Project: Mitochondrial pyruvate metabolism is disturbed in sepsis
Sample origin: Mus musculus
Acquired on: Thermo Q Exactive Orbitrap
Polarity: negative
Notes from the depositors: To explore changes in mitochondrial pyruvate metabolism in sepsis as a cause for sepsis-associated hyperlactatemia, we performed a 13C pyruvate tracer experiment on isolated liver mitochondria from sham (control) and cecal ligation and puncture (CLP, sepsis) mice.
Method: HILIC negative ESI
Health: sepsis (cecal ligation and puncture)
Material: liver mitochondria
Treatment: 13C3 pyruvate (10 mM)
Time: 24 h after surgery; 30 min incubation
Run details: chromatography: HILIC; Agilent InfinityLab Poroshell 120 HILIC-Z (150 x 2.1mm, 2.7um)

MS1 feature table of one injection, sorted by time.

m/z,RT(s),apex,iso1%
305.043,959,5.9e5,-
130.944,963,1.2e7,-
172.098,963,7.8e6,9
157.087,963,5.7e6,-
94.030,963,2.4e6,6
154.087,963,2.1e6,-
147.030,963,1.6e6,-
742.067,964,1.0e6,23
212.075,965,1.6e7,-
141.017,965,1.0e7,-
161.045,966,6.0e6,-
157.087,970,1.1e7,-
320.050,972,5.9e5,-
298.068,972,3.7e6,-
131.071,972,1.9e6,8
147.030,972,1.3e6,-
155.071,973,1.1e7,-
147.030,975,1.3e6,-
130.944,975,1.1e7,-
155.071,976,1.3e7,-
155.071,977,1.5e7,-
116.929,979,1.5e7,-
130.944,980,1.1e7,-
130.944,984,1.1e7,-
270.134,984,2.8e6,-
147.030,987,1.3e6,-
175.061,988,1.1e7,8
193.026,988,2.0e6,-
195.033,990,7.7e5,-
288.180,991,3.1e6,-
198.113,991,1.5e6,-
147.030,992,1.2e6,-
369.274,994,5.0e5,-
161.045,995,5.9e6,-
158.090,995,1.7e6,-
147.030,995,1.3e6,-
194.029,995,2.0e6,-
289.184,995,4.8e5,-
159.030,999,1.1e7,-
196.036,999,3.2e6,-
